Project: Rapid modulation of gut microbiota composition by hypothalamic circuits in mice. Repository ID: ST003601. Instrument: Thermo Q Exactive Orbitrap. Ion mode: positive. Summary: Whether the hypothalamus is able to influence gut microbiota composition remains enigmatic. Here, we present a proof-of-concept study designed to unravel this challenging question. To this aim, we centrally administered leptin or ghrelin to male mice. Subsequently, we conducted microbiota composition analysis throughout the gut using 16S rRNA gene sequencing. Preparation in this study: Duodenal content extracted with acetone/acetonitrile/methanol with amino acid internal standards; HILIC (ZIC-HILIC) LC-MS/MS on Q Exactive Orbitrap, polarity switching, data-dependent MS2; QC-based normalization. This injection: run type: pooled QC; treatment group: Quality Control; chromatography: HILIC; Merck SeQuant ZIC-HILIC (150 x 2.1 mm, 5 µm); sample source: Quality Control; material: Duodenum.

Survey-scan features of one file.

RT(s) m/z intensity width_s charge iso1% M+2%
876 561.1959 1.5e5 16 - - -
876 116.1068 1.5e5 77 - - -
876 758.5686 1.5e5 29 1 40 -
876 441.1751 1.4e5 16 - - -
876 114.0553 1.3e5 39 - - -
876 297.5878 1.1e5 26 - - -
876 770.8454 9.9e4 16 - - -
876 786.5975 8.1e4 35 - - -
876 87.0553 7.4e4 296 - - -
876 152.0818 6.2e4 113 - - -
876 117.1023 5.5e4 174 - - -
876 103.0948 5.1e4 29 - - -
876 107.0603 4.5e4 29 - - -
876 92.0021 4.3e4 32 - - -
879 114.0704 7.1e5 312 - - -
879 136.0617 6.0e5 173 - - -
879 114.0716 3.3e5 273 - - -
879 132.0655 3.0e5 45 - - -
879 485.6322 1.2e5 19 - - -
879 78.0460 1.1e5 55 - - -
879 155.0749 8.2e4 29 - - -
879 427.1053 8.1e4 22 - - -
879 480.6542 8.0e4 19 - - -
879 199.0011 7.0e4 25 - - -
879 325.0241 6.1e4 32 - - -
879 388.3053 5.7e4 51 - - -
879 158.1175 5.4e4 96 - - -
879 190.1073 5.4e4 35 - - -
879 252.1439 5.3e4 39 - - -
879 119.0829 5.0e4 103 - - -
879 149.0710 4.7e4 93 - - -
879 159.1239 4.4e4 29 - - -
883 474.2664 2.9e5 19 - - -
883 278.1599 2.7e5 13 - - -
883 184.0039 2.6e5 22 - - -
883 437.2615 1.4e5 13 - - -
883 102.0662 1.3e5 180 - - -
883 142.0611 1.2e5 122 - - -
883 415.1753 1.2e5 13 - - -
883 124.0757 9.8e4 750 - - -
883 175.1161 9.5e4 29 - - -
883 442.2768 9.5e4 19 - - -
883 184.1102 9.0e4 16 - - -
883 162.0582 7.2e4 161 - - -
883 114.0842 7.0e4 51 - - -
883 400.2950 6.4e4 45 - - -
883 83.0716 5.7e4 42 - - -
883 97.0634 4.7e4 51 - - -
886 93.0651 1.2e5 190 - - -
889 269.1604 1.4e6 13 1 10 -
889 428.2863 8.6e5 16 1 20 -
889 214.6468 2.9e5 16 - - -
889 114.0340 2.7e5 48 - - -
889 352.1973 1.1e5 13 - - -
889 161.1072 8.7e4 55 - - -
889 124.0587 8.1e4 197 - - -
889 171.0763 7.0e4 90 - - -
889 96.0574 5.5e4 280 - - -
889 126.0914 5.0e4 80 - - -
889 175.0867 5.0e4 16 - - -
889 100.0505 4.5e4 136 - - -
892 100.0756 1.8e6 22 - - -
892 115.0632 1.1e6 196 1 6 -
892 86.0964 8.3e5 10 - - -
892 62.0603 7.1e5 51 - - -
892 94.0620 6.9e5 13 - - -
892 79.0291 5.7e5 113 - - -
892 60.0811 2.9e5 119 - - -
892 359.2396 2.5e5 32 - - -
892 154.1338 1.9e5 10 - - -
892 385.2552 1.7e5 45 - - -
892 132.1066 1.5e5 39 - - -
892 383.2033 1.4e5 16 - - -
892 81.0423 1.4e5 23 - - -
892 440.2196 1.3e5 10 - - -
892 90.0778 1.2e5 16 - - -
892 423.2347 1.0e5 23 - - -
892 110.0201 1.0e5 151 - - -
892 90.0325 9.6e4 45 - - -
892 454.3020 8.6e4 23 - - -
892 227.6547 8.1e4 19 - - -
892 132.1427 8.0e4 38 - - -
892 458.2963 7.9e4 19 - - -
892 453.2456 7.3e4 19 - - -
892 505.2529 7.1e4 16 - - -
892 460.2327 7.1e4 16 - - -
892 306.2786 6.1e4 48 - - -
892 283.9976 6.1e4 29 - - -
892 120.0904 5.9e4 106 - - -
892 77.0912 5.8e4 97 - - -
892 154.0861 5.2e4 84 - - -
892 81.0644 4.9e4 248 - - -
892 132.0619 4.6e4 16 - - -
892 152.1069 4.5e4 68 - - -
892 139.0946 4.2e4 26 - - -
895 331.2334 8.4e5 13 1 14 -
895 374.2394 7.0e5 13 - - -
895 356.1922 5.2e5 13 - - -
895 365.2178 3.3e5 16 - - -
895 300.6821 2.5e5 13 - - -
895 291.0324 7.8e4 19 - - -
899 395.2285 2.9e5 16 - - -
899 487.0879 4.2e4 19 - - -
902 457.2401 2.3e5 13 - - -
902 634.3218 2.2e5 19 1 38 -
902 317.6648 9.8e4 16 - - -
902 110.0599 7.8e4 16 - - -
902 225.1231 5.7e4 16 - - -
905 157.0607 4.1e5 42 - - -
905 262.0503 2.8e5 13 - - -
905 304.0222 2.2e5 26 - - -
905 137.9831 9.4e4 23 - - -
905 326.0041 5.6e4 32 - - -
905 219.1337 4.9e4 42 - - -
908 384.7716 6.3e5 16 2 33 -
908 197.1032 4.2e5 13 - - -
908 389.2501 2.5e5 13 - - -
908 322.2120 2.5e5 13 - - -
908 169.0607 1.8e5 155 - - -
908 345.2240 1.7e5 16 - - -
908 432.2805 9.8e4 55 - - -
908 205.1545 8.3e4 16 - - -
908 183.9650 7.8e4 32 - - -
908 402.2705 7.6e4 29 - - -
908 271.0743 5.7e4 52 - - -
908 114.0784 5.1e4 97 - - -
908 373.2438 4.3e4 13 - - -
912 294.1808 1.1e6 13 1 17 -
912 227.1136 4.6e5 23 1 8 -
912 389.2360 1.0e5 26 - - -
912 133.0800 8.0e4 113 - - -
912 556.8026 5.4e4 16 2 60 -
915 361.1979 4.8e5 13 - - -
915 345.2492 2.7e5 13 - - -
915 600.3712 1.9e5 13 - - -
915 142.9385 1.0e5 32 - - -
915 533.3285 7.2e4 19 - - -
918 144.9821 1.1e6 161 - - -
918 114.0696 6.2e5 212 1 17 -
918 397.2190 1.5e5 16 - - -
918 357.2490 1.3e5 42 - - -
918 402.2451 9.1e4 13 - - -
918 529.3333 6.5e4 19 - - -
918 155.1178 4.9e4 171 - - -
918 103.9553 4.8e4 68 - - -
921 227.1249 1.5e6 84 1 8 -
921 240.1703 1.4e6 16 1 12 -
921 326.1818 6.3e5 16 - - -
921 132.0655 3.2e5 51 - - -
921 188.1392 1.9e5 16 - - -
921 141.0658 1.4e5 71 - - -
921 352.2955 1.4e5 267 1 33 -
921 180.1018 1.1e5 42 - - -
921 114.0557 1.0e5 26 - - -
921 215.1389 9.8e4 32 - - -
921 175.1074 9.4e4 36 - - -
921 287.1168 8.4e4 13 - - -
921 217.1545 7.5e4 26 - - -
921 380.3265 7.4e4 168 - - -
921 147.0845 6.0e4 58 - - -
921 471.2920 4.7e4 23 - - -
921 174.1124 4.0e4 90 - - -
925 331.2335 7.2e5 23 1 15 -
925 203.1389 3.3e5 55 - - -
925 359.2395 2.6e5 19 1 17 -
925 184.1079 1.1e5 23 - - -
925 110.0597 8.8e4 19 - - -
925 200.1029 8.1e4 16 - - -
925 375.2229 5.2e4 16 - - -
928 141.1134 8.1e5 219 - - -
928 416.2611 3.6e5 13 - - -
928 189.1345 2.8e5 13 - - -
928 375.2348 2.6e5 13 - - -
928 81.0423 1.1e5 36 - - -
928 432.2271 1.0e5 16 - - -
928 515.3182 7.1e4 29 - - -
928 398.2393 6.8e4 13 - - -
928 300.2013 4.3e4 203 - - -
928 122.0707 4.2e4 61 - - -
931 317.2179 7.8e5 16 - - -
931 361.2441 4.4e5 16 - - -
931 389.2497 2.1e5 13 - - -
931 505.2799 1.8e5 13 - - -
931 413.2139 8.8e4 13 - - -
931 282.1785 7.5e4 16 - - -
931 114.0767 7.0e4 193 - - -
931 81.0253 4.8e4 129 - - -
934 347.2285 3.2e5 16 - - -
934 356.1924 1.9e5 16 - - -
934 478.7435 1.6e5 16 2 43 -
934 401.1597 1.3e5 13 - - -
934 159.1127 8.9e4 16 - - -
937 190.0974 2.5e5 23 - - -
937 442.2768 1.0e5 23 - - -
937 510.2663 4.4e4 13 - - -
941 132.0768 8.7e5 42 - - -
941 121.0648 3.7e5 93 - - -
941 128.1432 5.7e4 45 - - -
941 196.0966 5.6e4 93 - - -
941 139.0947 5.5e4 109 - - -
941 122.0600 5.3e4 74 - - -
941 126.1277 4.8e4 64 - - -
941 143.1178 4.8e4 84 - - -
941 144.1382 4.7e4 51 - - -
941 112.0393 4.3e4 84 - - -
944 383.2033 3.1e5 19 1 16 -
944 384.7716 1.9e5 16 2 33 -
944 381.2126 1.2e5 13 - - -
944 90.9766 9.2e4 48 - - -
944 444.2814 7.7e4 22 - - -
944 123.9408 5.6e4 48 - - -
944 199.9752 5.5e4 52 - - -
944 458.2716 4.9e4 19 - - -
944 375.2057 4.5e4 35 - - -
944 154.9901 4.4e4 74 - - -
944 80.9479 4.3e4 32 - - -
947 100.0757 1.7e6 35 - - -
947 374.2393 2.0e5 16 - - -
947 459.2914 4.2e4 19 - - -
950 123.0552 1.1e6 48 - - -
950 151.0352 6.5e5 45 1 13 14
950 62.0603 6.0e5 32 - - -
950 114.0627 5.5e5 16 - - -
950 464.2534 3.4e5 13 - - -
950 83.0583 3.3e5 26 - - -
950 345.2239 2.7e5 16 - - -
950 342.1768 2.1e5 13 - - -
950 114.0993 2.0e5 48 - - -
950 165.0509 1.9e5 48 - - -
950 89.0709 1.4e5 595 - - -
950 75.0571 1.4e5 13 - - -
950 416.2611 1.2e5 19 - - -
950 192.0617 9.7e4 45 - - -
950 110.0598 9.1e4 26 - - -
950 440.2243 8.6e4 13 - - -
950 148.9934 7.0e4 61 - - -
950 94.0450 6.1e4 22 - - -
950 377.2986 5.0e4 248 - - -
950 142.9479 4.6e4 45 - - -
954 347.2284 6.0e5 13 1 15 -
954 388.2549 4.6e5 16 - - -
954 361.2441 2.4e5 19 - - -
954 414.2705 1.9e5 16 - - -
954 371.2396 1.2e5 19 - - -
954 131.1179 8.2e4 51 - - -
954 114.0764 7.5e4 51 - - -
954 127.0614 4.3e4 122 - - -
954 158.9640 4.2e4 48 - - -
957 104.0706 1.5e6 22 - - -
957 122.0844 1.1e6 39 - - -
957 271.1523 7.4e5 16 2 28 -
957 94.0620 5.5e5 13 - - -
957 418.2655 3.7e5 16 1 21 -
957 541.2978 3.4e5 16 - - -
957 150.0759 2.1e5 13 - - -
957 92.0592 1.6e5 13 - - -
957 138.1156 1.2e5 19 - - -
957 377.1958 7.7e4 16 - - -
957 118.0906 7.1e4 29 - - -
957 123.0995 4.8e4 106 - - -
957 120.0904 4.2e4 29 - - -
960 280.6734 1.8e5 13 - - -
960 192.0741 1.1e5 13 - - -
960 147.1126 6.2e4 55 - - -
960 492.7430 4.9e4 48 - - -
963 136.0617 8.3e5 151 1 5 7
963 62.0603 5.1e5 29 - - -
963 376.2954 2.2e5 206 - - -
963 331.2084 1.5e5 16 - - -
963 521.5121 1.4e5 422 - - -
963 229.1545 1.1e5 58 - - -
963 142.1226 1.0e5 689 - - -
963 121.0840 1.0e5 29 - - -
963 443.2242 9.4e4 19 - - -
963 205.0971 9.1e4 71 - - -
963 190.1073 5.8e4 26 - - -
963 127.0503 5.4e4 155 - - -
963 404.2499 5.4e4 19 - - -
963 138.0550 4.8e4 428 - - -
963 147.0845 4.5e4 35 - - -
963 166.0724 4.3e4 51 - - -
966 114.0625 5.8e5 84 - - -
966 375.2343 2.7e5 16 - - -
966 160.0967 2.7e5 145 - - -
966 324.1661 2.0e5 16 - - -
966 205.1188 1.5e5 13 - - -
966 110.0599 1.1e5 55 - - -
966 127.0325 1.0e5 219 - - -
966 156.0656 9.0e4 19 - - -
966 329.2178 6.8e4 22 - - -
966 148.0797 4.0e4 84 - - -
970 118.0791 1.6e6 13 - - -
970 164.0846 8.3e5 13 - - -
970 311.1457 5.9e5 13 - - -
970 83.0578 4.4e5 68 - - -
970 187.0698 4.3e5 16 - - -
970 164.0910 3.2e5 16 - - -
970 320.1571 2.9e5 10 - - -
970 269.1353 2.5e5 13 - - -
970 333.1276 2.4e5 13 - - -
970 294.2173 2.1e5 13 - - -
970 200.0405 2.1e5 23 - - -
970 93.0448 1.8e5 19 - - -
970 82.0521 1.4e5 13 - - -
970 114.0911 1.4e5 100 - - -
970 339.1425 1.2e5 16 - - -
970 256.0013 1.2e5 19 - - -
970 342.1386 1.1e5 10 - - -
970 194.0325 1.1e5 16 - - -
970 492.2417 9.4e4 55 - - -
970 249.1449 7.6e4 29 - - -
970 333.1153 6.2e4 13 - - -
970 167.0923 5.6e4 26 - - -
973 84.0574 5.2e5 97 - - -
973 67.0418 5.1e5 61 - - -
973 306.1591 5.0e5 16 - - -
973 317.2180 3.4e5 13 - - -
973 409.2442 2.5e5 13 - - -
973 156.0863 1.9e5 13 - - -
973 599.8561 1.0e5 13 - - -
973 149.0743 5.7e4 245 - - -
973 159.1128 4.8e4 93 - - -
976 116.0707 1.8e6 13 - - -
976 274.2122 2.8e5 16 - - -
976 349.1900 1.2e5 26 - - -
976 208.1807 1.0e5 19 - - -
976 209.0518 6.7e4 35 - - -
976 497.2826 5.6e4 26 - - -
979 72.0809 4.0e5 23 - - -
979 343.2334 8.0e4 26 - - -
979 471.2920 5.8e4 19 - - -
979 175.0865 4.5e4 174 - - -
979 439.2292 4.4e4 29 - - -
982 161.1283 4.9e5 16 - - -
982 124.0869 3.8e5 23 1 7 -
982 253.1292 2.3e5 23 - - -
982 883.4735 6.3e4 19 1 42 -
982 457.2766 5.8e4 16 - - -
986 361.2190 1.0e5 16 - - -
989 349.2301 1.6e6 13 - - -
989 176.1163 1.2e6 13 1 6 -
989 130.0974 5.5e5 16 - - -
989 347.2285 4.6e5 13 - - -
989 158.0924 3.3e5 16 - - -
989 288.1776 2.4e5 13 - - -
989 303.2022 2.4e5 13 - - -
989 66.0340 2.2e5 528 - - -
989 371.2120 2.2e5 13 - - -
989 83.0804 1.9e5 48 - - -
989 184.1239 1.7e5 13 - - -
989 184.1442 1.6e5 16 - - -
989 114.0347 1.3e5 58 - - -
989 358.1844 1.2e5 19 - - -
989 83.0408 1.2e5 58 - - -
989 74.0713 9.5e4 119 - - -
989 213.0747 7.6e4 19 - - -
989 83.0690 4.7e4 19 - - -
989 157.1084 4.5e4 58 - - -
989 152.1070 4.2e4 332 - - -
992 197.1008 1.0e6 19 1 6 -
992 489.1143 8.6e5 19 1 14 -
992 175.1105 4.8e5 13 - - -
992 81.0474 1.1e5 39 - - -
992 275.0433 1.0e5 16 - - -
992 444.2812 7.2e4 13 - - -
992 511.2909 6.4e4 13 - - -
992 212.1392 6.4e4 16 - - -
995 88.0757 1.0e6 196 - - -
995 375.2345 4.2e5 13 1 17 -
995 118.0662 3.7e5 13 - - -
995 175.1083 2.2e5 16 - - -
995 70.0652 2.0e5 29 - - -
995 114.0985 2.0e5 45 - - -
995 278.1529 1.8e5 23 - - -
995 140.0817 1.3e5 348 - - -
995 191.1389 9.9e4 16 - - -
995 219.0827 8.3e4 19 - - -
995 130.1226 7.5e4 254 - - -
995 206.1651 6.6e4 13 - - -
995 146.0923 6.4e4 425 - - -
995 185.1160 6.3e4 16 - - -
995 122.0710 4.9e4 58 - - -
995 207.1091 4.5e4 13 - - -
999 274.1870 1.7e6 19 1 10 -
999 170.0923 1.6e6 16 1 7 -
999 227.1248 1.3e6 23 1 9 -
999 104.0706 7.3e5 71 - - -
999 114.0623 6.7e5 58 - - -
999 72.0809 3.9e5 71 - - -
999 156.0720 2.7e5 52 - - -
999 361.1977 2.0e5 16 - - -
999 134.0811 1.6e5 13 - - -
999 126.0661 1.2e5 538 - - -
999 114.0556 9.7e4 29 - - -
999 121.0841 8.1e4 39 - - -
999 511.0963 6.5e4 13 - - -
999 154.0722 5.5e4 196 - - -
999 196.0968 4.3e4 77 - - -
999 145.0971 4.1e4 193 - - -
1002 257.1241 1.4e6 13 - - -
